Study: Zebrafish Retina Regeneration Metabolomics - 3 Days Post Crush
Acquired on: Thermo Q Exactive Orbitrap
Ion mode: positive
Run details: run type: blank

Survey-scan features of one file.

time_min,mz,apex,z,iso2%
7.15,742.742,7.1e4,-,-
7.15,332.885,6.1e4,-,-
7.16,262.907,2.4e6,-,-
7.16,184.073,7.3e5,-,-
7.16,474.825,1.3e5,-,-
7.16,256.890,1.3e5,-,-
7.16,176.103,1.2e5,-,-
7.16,380.858,8.3e4,-,-
7.16,110.072,7.2e4,-,-
7.16,514.780,7.1e4,-,-
7.16,252.918,6.9e4,-,-
7.18,142.948,4.4e6,-,-
7.18,354.867,1.8e5,-,-
7.18,392.821,1.7e5,-,-
7.18,370.839,1.5e5,-,-
7.18,452.843,1.1e5,-,-
7.18,291.907,1.1e5,-,-
7.18,278.881,9.4e4,-,-
7.18,217.103,7.2e4,-,-
7.18,372.839,6.9e4,-,-
7.18,275.934,6.9e4,-,-
7.18,492.798,6.7e4,-,-
7.18,398.839,6.4e4,-,-
7.18,123.965,5.8e4,-,-
7.20,244.896,1.8e5,-,-
7.20,376.849,1.4e5,-,-
7.20,512.780,8.9e4,-,-
7.20,394.821,7.6e4,-,-
7.20,293.907,6.2e4,-,-
7.22,171.113,1.9e5,-,-
7.23,195.930,5.7e4,-,-
7.25,217.107,5.1e6,-,-
7.25,156.077,4.9e5,1,-
7.27,87.092,4.7e5,-,-
7.29,274.862,6.6e4,-,-
7.30,258.110,1.9e5,-,-
7.34,236.957,6.9e4,-,-
7.39,244.873,5.9e4,-,-
7.55,144.066,1.1e5,-,-
7.57,211.940,6.1e4,-,-
7.58,414.803,6.7e4,-,-
7.62,220.891,1.5e5,-,-
7.62,272.862,1.3e5,-,-
7.64,362.831,5.9e4,-,-
7.65,114.092,5.9e6,-,-
7.65,193.930,1.5e5,-,-
7.67,322.077,1.9e5,-,-
7.67,185.990,1.0e5,-,-
7.67,234.956,7.0e4,-,-
7.67,294.844,5.7e4,-,-
7.69,129.102,1.2e6,1,-
7.72,151.950,8.6e4,-,-
7.72,153.948,5.9e4,-,-
7.74,149.953,1.5e5,-,-
7.76,181.139,1.4e6,-,-
7.76,175.119,4.9e5,1,-
7.76,180.136,7.4e4,-,-
7.76,190.979,6.9e4,-,-
7.76,140.962,6.3e4,-,-
7.76,161.128,5.8e4,-,-
7.81,344.059,1.9e5,1,-
7.81,242.873,1.2e5,-,-
7.81,164.008,1.1e5,-,-
7.81,147.149,6.1e4,-,-
7.83,226.900,1.2e5,-,-
7.86,310.860,5.8e4,-,-
7.88,176.128,5.8e4,-,-
7.91,217.107,5.1e6,-,-
7.91,294.888,8.9e4,-,-
7.93,366.041,9.1e4,-,-
7.97,147.113,8.5e4,-,-
8.12,162.967,1.2e5,-,-
8.12,229.058,9.4e4,-,-
8.14,185.983,2.8e5,-,-
8.14,251.040,7.7e4,-,-
8.16,144.957,2.9e5,-,-
8.18,284.879,1.6e5,-,-
8.18,262.897,1.5e5,-,-
8.18,243.074,7.0e4,-,-
8.19,164.920,1.0e6,-,-
8.19,142.939,1.0e6,-,-
8.19,262.888,3.6e5,-,-
8.19,284.870,1.8e5,-,-
8.19,162.168,7.5e4,-,-
8.19,382.837,7.4e4,-,-
8.19,226.891,7.4e4,-,-
8.19,242.863,5.6e4,-,-
8.21,217.107,5.1e6,-,-
8.21,232.908,7.9e4,-,-
8.25,184.986,2.5e5,-,-
8.25,143.959,1.9e5,-,-
8.25,145.954,7.1e4,-,-
8.25,161.970,6.8e4,-,-
8.26,161.165,8.0e5,-,-
8.30,140.996,6.2e4,-,-
8.32,305.001,7.7e4,-,-
8.33,261.037,1.7e5,-,-
8.33,283.019,1.1e5,-,-
8.33,186.981,9.6e4,-,-
8.33,216.923,6.9e4,-,-
